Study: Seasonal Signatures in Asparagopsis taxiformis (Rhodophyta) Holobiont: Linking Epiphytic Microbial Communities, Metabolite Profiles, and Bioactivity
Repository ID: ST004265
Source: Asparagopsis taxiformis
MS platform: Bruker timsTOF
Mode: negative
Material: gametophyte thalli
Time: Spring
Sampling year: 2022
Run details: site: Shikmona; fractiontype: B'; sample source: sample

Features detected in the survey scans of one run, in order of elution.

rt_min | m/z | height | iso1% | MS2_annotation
0.42 | 136.924 | 1.2e4 | - |
0.42 | 138.922 | 1.1e4 | - |
0.42 | 180.914 | 9.4e3 | - |
0.42 | 182.912 | 8.5e3 | - |
0.42 | 456.808 | 8.5e3 | - |
0.42 | 314.877 | 8.0e3 | - |
0.45 | 178.844 | 5.3e4 | - |
0.45 | 180.842 | 5.2e4 | - |
0.45 | 174.041 | 2.8e4 | - |
0.45 | 313.115 | 2.6e4 | - | C11H21O10-
0.45 | 203.020 | 1.3e4 | - |
0.45 | 175.025 | 9.3e3 | - |
0.45 | 118.999 | 9.3e3 | - |
0.45 | 145.014 | 7.6e3 | - |
0.45 | 137.009 | 6.7e3 | - |
0.45 | 163.025 | 6.3e3 | - |
0.45 | 128.035 | 5.0e3 | - |
0.45 | 161.046 | 3.4e3 | - |
0.48 | 182.825 | 3.8e5 | - |
0.48 | 253.093 | 3.7e5 | 9 |
0.48 | 333.019 | 2.7e5 | 10 |
0.48 | 180.827 | 2.0e5 | - |
0.48 | 184.823 | 1.9e5 | - |
0.48 | 436.926 | 1.3e5 | 10 |
0.48 | 200.866 | 1.0e5 | - |
0.48 | 198.868 | 9.3e4 | - |
0.48 | 434.927 | 6.5e4 | - |
0.48 | 284.734 | 5.2e4 | - |
0.48 | 286.732 | 5.0e4 | - |
0.48 | 302.775 | 4.9e4 | - |
0.48 | 141.017 | 4.2e4 | - |
0.48 | 281.917 | 3.9e4 | - |
0.48 | 160.843 | 2.8e4 | - |
0.48 | 160.922 | 2.8e4 | - |
0.48 | 304.773 | 2.6e4 | - |
0.48 | 162.920 | 2.5e4 | - |
0.48 | 138.980 | 2.4e4 | - |
0.48 | 406.681 | 2.3e4 | - |
0.48 | 300.777 | 2.3e4 | - |
0.48 | 283.915 | 2.2e4 | - |
0.48 | 388.640 | 2.2e4 | - |
0.48 | 404.683 | 2.1e4 | - |
0.48 | 691.026 | 2.0e4 | - |
0.48 | 279.919 | 2.0e4 | - |
0.48 | 279.778 | 1.8e4 | - |
0.48 | 318.818 | 1.8e4 | - |
0.48 | 281.776 | 1.7e4 | - |
0.48 | 288.730 | 1.7e4 | - |
0.48 | 282.736 | 1.6e4 | - |
0.48 | 383.684 | 1.4e4 | - |
0.48 | 386.642 | 1.3e4 | - |
0.48 | 324.756 | 1.3e4 | - |
0.48 | 196.889 | 1.3e4 | - |
0.48 | 198.886 | 1.2e4 | - |
0.48 | 110.976 | 1.2e4 | - |
0.48 | 228.898 | 1.2e4 | - |
0.48 | 378.729 | 1.1e4 | - |
0.48 | 204.912 | 1.1e4 | - |
0.48 | 124.008 | 1.0e4 | - |
0.48 | 206.910 | 1.0e4 | - |
0.48 | 226.900 | 9.4e3 | - |
0.48 | 132.927 | 9.4e3 | - |
0.48 | 385.682 | 9.0e3 | - |
0.48 | 381.686 | 8.9e3 | - |
0.48 | 134.925 | 8.7e3 | - |
0.48 | 214.931 | 8.2e3 | - |
0.48 | 244.941 | 7.8e3 | - |
0.48 | 140.977 | 7.8e3 | - |
0.48 | 106.981 | 5.7e3 | - |
0.48 | 325.078 | 5.4e3 | - |
0.48 | 113.023 | 4.3e3 | - |
0.51 | 172.843 | 2.1e6 | 1 |
0.51 | 170.845 | 1.1e6 | - |
0.51 | 218.831 | 5.5e5 | - |
0.51 | 262.839 | 5.1e5 | - |
0.51 | 216.833 | 4.9e5 | - |
0.51 | 220.829 | 3.0e5 | - |
0.51 | 260.841 | 2.5e5 | - |
0.51 | 264.837 | 2.5e5 | - |
0.51 | 214.835 | 2.4e5 | - |
0.51 | 124.992 | 2.0e5 | 3 |
0.51 | 128.893 | 1.1e5 | - |
0.51 | 244.828 | 7.8e4 | - |
0.51 | 264.820 | 7.5e4 | - |
0.51 | 181.054 | 4.9e4 | - |
0.51 | 344.763 | 4.9e4 | - |
0.51 | 103.004 | 4.6e4 | - |
0.51 | 342.765 | 4.6e4 | - |
0.51 | 242.830 | 4.0e4 | - |
0.51 | 256.828 | 3.8e4 | - |
0.51 | 246.826 | 3.8e4 | - |
0.51 | 266.818 | 3.1e4 | - |
0.51 | 179.039 | 3.0e4 | - |
0.51 | 130.891 | 2.6e4 | - |
0.51 | 142.917 | 2.3e4 | - |
0.51 | 140.919 | 2.1e4 | - |
0.51 | 120.970 | 2.1e4 | - |
0.51 | 222.907 | 2.0e4 | - |
0.51 | 254.830 | 1.9e4 | - |
0.51 | 346.737 | 1.9e4 | - |
0.51 | 224.905 | 1.8e4 | - |
0.51 | 340.767 | 1.8e4 | - |
0.51 | 197.049 | 1.7e4 | - |
0.51 | 348.734 | 1.7e4 | - |
0.51 | 346.761 | 1.6e4 | - |
0.51 | 317.055 | 1.5e4 | - |
0.51 | 176.901 | 1.3e4 | - |
0.51 | 190.897 | 1.3e4 | - |
0.51 | 174.903 | 1.3e4 | - |
0.51 | 336.859 | 1.2e4 | - |
0.51 | 192.895 | 1.2e4 | - |
0.51 | 152.039 | 1.0e4 | - |
0.51 | 184.928 | 9.9e3 | - |
0.51 | 182.930 | 8.8e3 | - |
0.51 | 118.942 | 8.0e3 | - |
0.51 | 120.910 | 7.9e3 | - |
0.51 | 351.061 | 7.8e3 | - |
0.51 | 166.018 | 7.5e3 | - |
0.51 | 122.967 | 7.3e3 | - |
0.51 | 277.006 | 6.7e3 | - |
0.51 | 350.733 | 5.0e3 | - |
0.51 | 174.938 | 4.5e3 | - |
0.51 | 507.193 | 4.1e3 | - |
0.51 | 335.096 | 3.2e3 | - |
0.54 | 228.833 | 2.1e4 | - |
0.54 | 230.831 | 9.8e3 | - |
0.54 | 355.002 | 7.4e3 | - |
0.54 | 118.912 | 7.3e3 | - |
0.54 | 357.000 | 6.8e3 | - |
0.54 | 334.726 | 5.0e3 | - |
0.57 | 134.985 | 9.6e3 | - |
0.57 | 136.982 | 3.5e3 | - |
0.57 | 243.766 | 3.0e3 | - |
0.57 | 275.075 | 2.9e3 | - |
0.60 | 126.905 | 8.3e5 | - |
0.60 | 230.811 | 2.6e4 | - |
0.60 | 228.814 | 2.5e4 | - |
0.60 | 247.979 | 1.0e4 | - |
0.60 | 296.688 | 8.8e3 | - |
0.60 | 170.979 | 6.9e3 | - |
0.60 | 298.686 | 6.8e3 | - |
0.60 | 200.838 | 5.2e3 | - |
0.60 | 375.605 | 4.8e3 | - |
0.60 | 294.690 | 4.8e3 | - |
0.60 | 300.683 | 2.9e3 | - |
0.60 | 198.840 | 2.8e3 | - |
0.63 | 380.714 | 1.4e5 | - |
0.63 | 201.026 | 5.9e4 | 18 |
0.63 | 344.675 | 1.1e4 | - |
0.63 | 342.676 | 6.9e3 | - |
0.63 | 346.672 | 6.6e3 | - |
0.63 | 159.015 | 6.0e3 | - |
0.63 | 187.010 | 4.3e3 | - |
0.63 | 157.036 | 3.9e3 | - |
0.63 | 227.830 | 3.4e3 | - |
0.63 | 143.020 | 2.8e3 | - |
0.66 | 226.830 | 3.0e4 | - |
0.66 | 392.661 | 1.6e4 | - |
0.66 | 390.663 | 1.3e4 | - |
0.66 | 394.657 | 4.8e3 | - |
0.69 | 337.740 | 5.4e3 | - |
0.72 | 276.799 | 7.1e4 | - |
0.72 | 388.663 | 2.8e3 | - |
0.74 | 438.649 | 4.8e4 | - |
0.74 | 440.645 | 1.8e4 | - |
0.74 | 188.905 | 1.3e4 | - |
0.74 | 168.947 | 5.5e3 | - |
0.74 | 170.944 | 4.0e3 | - |
0.76 | 436.649 | 3.3e3 | - |
0.81 | 214.894 | 1.1e4 | - |
0.83 | 212.896 | 7.7e3 | - |
0.83 | 563.554 | 3.5e3 | - |
0.89 | 217.003 | 4.1e4 | - |
0.89 | 256.846 | 2.9e4 | - |
0.90 | 258.844 | 6.0e4 | 4 |
0.90 | 531.629 | 2.8e3 | - |
0.96 | 218.006 | 3.4e3 | - |
0.99 | 174.993 | 6.3e3 | - |
1.42 | 158.918 | 8.9e3 | - |
1.46 | 162.912 | 3.3e3 | - |
1.49 | 160.915 | 8.4e3 | - |
2.18 | 206.862 | 6.1e3 | - |
2.23 | 204.865 | 1.2e4 | - |
2.30 | 202.867 | 7.8e3 | - |
3.34 | 250.813 | 7.5e3 | - |
3.45 | 246.817 | 4.7e3 | - |
3.60 | 248.815 | 1.0e4 | - |
3.65 | 141.017 | 5.0e3 | - |
3.98 | 194.906 | 7.0e3 | - |
4.13 | 394.851 | 3.4e3 | - |
4.15 | 222.915 | 5.1e3 | - |
4.29 | 420.187 | 3.4e3 | - |
4.31 | 292.764 | 3.4e3 | - |
4.39 | 294.763 | 3.9e3 | - |
4.39 | 328.880 | 3.7e3 | - |
4.51 | 284.773 | 5.9e3 | - |
4.55 | 282.776 | 6.7e3 | - |
4.55 | 280.778 | 2.8e3 | - |
4.72 | 257.140 | 5.1e3 | - |
4.79 | 444.844 | 5.4e3 | - |
4.80 | 182.825 | 4.4e3 | - |
4.82 | 177.092 | 4.4e3 | - |
4.86 | 209.155 | 3.3e3 | - |
4.87 | 253.145 | 3.8e3 | - |
4.91 | 324.728 | 4.1e3 | - |
4.95 | 328.723 | 1.4e4 | - |
4.98 | 326.725 | 1.2e4 | - |
5.00 | 330.721 | 6.9e3 | - |
5.04 | 181.135 | 1.8e5 | 11 |
5.04 | 154.124 | 2.9e3 | - |
5.16 | 138.940 | 9.0e3 | - |
5.16 | 140.938 | 8.5e3 | - |
5.16 | 124.925 | 4.0e3 | - |
5.16 | 126.922 | 3.7e3 | - |
5.20 | 335.051 | 9.5e3 | - |
5.20 | 379.041 | 6.3e3 | - |
5.27 | 240.079 | 4.4e3 | - |
5.28 | 261.060 | 4.4e3 | - |
5.30 | 330.762 | 3.0e3 | - |
5.32 | 158.845 | 8.7e3 | - |
5.34 | 372.673 | 1.7e4 | - |
5.34 | 162.841 | 8.4e3 | - |
5.36 | 287.187 | 4.5e4 | 18 | C15H27O5-
5.36 | 235.134 | 6.1e3 | - |
5.36 | 225.150 | 5.5e3 | - |
5.36 | 265.143 | 4.3e3 | - |
5.36 | 221.067 | 4.0e3 | - |
5.38 | 239.078 | 2.5e4 | - |
5.38 | 374.671 | 1.1e4 | - |
5.40 | 370.675 | 1.3e4 | - |
5.42 | 418.200 | 8.8e4 | 26 |
5.42 | 160.843 | 1.7e4 | - |
5.42 | 440.182 | 7.6e3 | 25 |
5.42 | 500.125 | 3.7e3 | - |
5.42 | 498.126 | 3.6e3 | - |
5.42 | 480.174 | 3.1e3 | - |
5.44 | 157.124 | 1.2e4 | - |
5.44 | 368.677 | 3.4e3 | - |
5.44 | 376.669 | 3.3e3 | - |
5.49 | 293.176 | 1.1e5 | 18 | C17H25O4-
5.49 | 236.106 | 3.9e4 | 15 |
5.49 | 221.155 | 2.3e4 | 17 |
5.49 | 220.147 | 7.8e3 | - |
5.49 | 315.158 | 6.5e3 | - |
5.49 | 355.151 | 3.7e3 | - |
5.55 | 309.171 | 6.2e3 | - |
5.56 | 277.181 | 1.9e4 | 18 |
5.76 | 271.101 | 9.3e3 | - |
5.82 | 219.139 | 2.3e5 | 15 |
5.82 | 140.978 | 3.8e3 | - |
5.85 | 179.108 | 9.9e3 | - |
5.87 | 151.113 | 1.9e4 | - |
5.87 | 239.129 | 2.7e3 | - |
5.89 | 299.096 | 5.7e3 | - |
5.93 | 312.915 | 6.6e3 | - |
5.93 | 190.100 | 3.9e3 | - |
5.94 | 506.833 | 2.8e3 | - |
5.98 | 140.938 | 3.2e3 | - |
6.00 | 195.139 | 5.5e3 | - |
6.03 | 171.139 | 6.5e3 | - |
6.05 | 255.161 | 4.1e3 | - |
6.11 | 218.932 | 8.6e4 | 7 |
6.13 | 211.171 | 4.0e3 | - |
6.15 | 277.181 | 3.3e5 | 18 |
6.15 | 299.163 | 4.5e3 | - |
6.15 | 377.107 | 2.8e3 | - |
6.17 | 209.155 | 5.9e3 | - |
6.22 | 206.155 | 5.0e3 | - |
6.26 | 461.218 | 4.3e3 | 32 |
6.28 | 235.122 | 2.5e4 | 14 |
6.28 | 221.155 | 1.6e4 | 13 |
6.28 | 292.192 | 8.3e3 | - |
6.28 | 277.145 | 5.7e3 | - |
6.28 | 352.213 | 3.4e3 | - |
6.28 | 374.116 | 2.9e3 | - |
6.32 | 228.932 | 1.3e4 | - |
6.34 | 223.029 | 1.4e4 | - |
6.34 | 334.897 | 1.2e4 | - |
6.34 | 206.950 | 1.1e4 | - |
6.34 | 400.868 | 8.1e3 | - |
6.34 | 239.060 | 5.3e3 | - |
6.41 | 294.904 | 9.0e3 | - |
6.41 | 244.875 | 2.7e3 | - |
6.41 | 310.878 | 2.7e3 | - |
6.43 | 350.871 | 2.8e3 | - |
6.45 | 100.986 | 3.9e3 | - |
6.47 | 223.134 | 2.5e4 | 12 | C13H19O3-
6.47 | 188.940 | 2.1e4 | - |
6.47 | 440.861 | 4.0e3 | - |
6.48 | 276.800 | 2.7e3 | - |
6.51 | 162.960 | 3.5e3 | - |
6.53 | 416.843 | 2.7e3 | - |
6.55 | 185.155 | 2.7e3 | - |
6.60 | 138.940 | 1.1e5 | 3 |
6.60 | 124.924 | 9.5e4 | - |
6.60 | 126.922 | 9.4e4 | - |
6.60 | 446.709 | 4.3e4 | - |
6.60 | 386.689 | 3.9e4 | - |
6.60 | 432.694 | 3.2e4 | - |
6.60 | 448.708 | 3.1e4 | - |
6.60 | 444.712 | 2.9e4 | - |
6.60 | 384.691 | 2.4e4 | - |
6.60 | 388.686 | 2.4e4 | - |
6.60 | 434.692 | 2.0e4 | - |
6.60 | 430.696 | 2.0e4 | - |
6.60 | 450.706 | 7.8e3 | - |
6.60 | 442.714 | 7.2e3 | - |
6.60 | 382.693 | 6.6e3 | - |
6.60 | 390.684 | 6.2e3 | - |
6.60 | 428.698 | 5.4e3 | - |
6.60 | 436.691 | 5.3e3 | - |
6.60 | 467.090 | 3.4e3 | - |
6.62 | 527.253 | 2.6e4 | 27 |
6.62 | 549.236 | 4.6e3 | - |
6.62 | 465.092 | 3.6e3 | - |
6.62 | 571.217 | 3.3e3 | - |
6.62 | 431.172 | 2.9e3 | - |
6.65 | 445.187 | 4.5e4 | 28 |
6.65 | 265.108 | 1.2e4 | - |
6.65 | 771.339 | 9.3e3 | 48 |
6.65 | 544.967 | 8.6e3 | - |
6.65 | 237.114 | 7.4e3 | - |
6.65 | 145.051 | 6.5e3 | - |
6.65 | 425.159 | 6.0e3 | - |
6.65 | 385.166 | 4.3e3 | - |
6.65 | 371.073 | 3.2e3 | - |
6.65 | 421.142 | 3.1e3 | - |
6.65 | 115.040 | 2.9e3 | - |
6.67 | 297.153 | 5.1e3 | - |
6.67 | 513.078 | 3.0e3 | - |
6.67 | 350.234 | 2.8e3 | - |
6.69 | 265.148 | 1.5e4 | - |
6.75 | 188.905 | 2.7e3 | - |
6.78 | 291.200 | 8.4e3 | 21 |
6.81 | 211.134 | 8.4e4 | 13 | C12H19O3-
6.81 | 167.144 | 2.3e4 | 13 |
6.81 | 154.063 | 1.5e4 | - |
6.81 | 258.844 | 6.1e3 | - |
6.81 | 204.913 | 3.4e3 | - |
6.81 | 256.846 | 3.4e3 | - |
6.83 | 559.200 | 1.7e4 | 27 |
6.83 | 395.244 | 7.8e3 | - |
6.83 | 122.968 | 7.7e3 | - |
6.83 | 260.842 | 3.3e3 | - |
6.85 | 558.203 | 3.7e3 | - |
6.87 | 594.964 | 6.3e3 | - |
6.87 | 194.906 | 4.5e3 | - |
6.89 | 359.187 | 4.5e3 | - |
6.93 | 311.169 | 2.1e4 | 25 |
6.93 | 748.490 | 4.8e3 | - |
6.93 | 750.488 | 4.1e3 | - |
6.93 | 746.493 | 3.5e3 | - |
6.96 | 794.438 | 2.8e3 | - |
6.98 | 309.174 | 8.7e3 | - |
6.98 | 317.022 | 3.2e3 | - |
7.00 | 274.182 | 6.8e3 | - |
7.00 | 305.216 | 5.9e3 | - |
7.03 | 199.171 | 4.3e4 | 12 |
7.05 | 344.828 | 5.4e4 | 8 |
7.09 | 555.285 | 6.0e4 | 28 |
7.09 | 470.725 | 2.5e4 | - |
7.09 | 577.267 | 1.1e4 | 28 |
7.09 | 599.249 | 8.3e3 | 28 |
7.09 | 639.242 | 4.6e3 | - |
7.09 | 705.213 | 2.7e3 | - |
7.11 | 353.201 | 4.5e3 | - |
7.11 | 315.024 | 3.2e3 | - |
7.11 | 543.205 | 3.0e3 | - |
7.11 | 128.933 | 2.8e3 | - |
7.11 | 277.149 | 2.7e3 | - |
7.13 | 445.224 | 1.2e4 | 32 |
7.15 | 505.246 | 2.9e3 | - |
7.17 | 325.185 | 2.6e4 | 18 |
7.17 | 601.211 | 7.6e3 | - |
7.17 | 126.936 | 4.0e3 | - |
7.19 | 483.273 | 4.5e3 | - |
7.23 | 293.178 | 9.9e3 | - |
7.23 | 361.068 | 4.7e3 | - |
7.25 | 421.227 | 5.1e4 | 25 |
7.25 | 343.192 | 2.3e4 | 24 |
7.25 | 197.097 | 4.2e3 | - |
7.33 | 383.244 | 2.7e3 | - |
7.38 | 443.208 | 3.9e3 | - |
7.39 | 225.186 | 5.2e3 | - |
7.41 | 180.079 | 4.0e3 | - |
7.43 | 339.200 | 2.8e4 | 23 |
7.49 | 653.302 | 5.2e3 | - |
7.50 | 213.186 | 6.8e3 | - |
7.50 | 675.358 | 5.4e3 | - |
7.50 | 697.340 | 2.7e3 | - |
7.52 | 653.376 | 1.3e4 | 33 |
7.52 | 713.396 | 8.0e3 | 41 |
7.52 | 337.206 | 5.9e3 | - |
7.56 | 548.976 | 3.5e3 | - |
7.57 | 345.208 | 3.8e3 | - |
7.62 | 569.622 | 3.0e3 | - |
7.64 | 445.224 | 2.3e4 | 22 | C25H33O7-
7.64 | 481.200 | 6.2e3 | - |
7.64 | 322.994 | 4.0e3 | - |
7.64 | 297.244 | 3.9e3 | - |
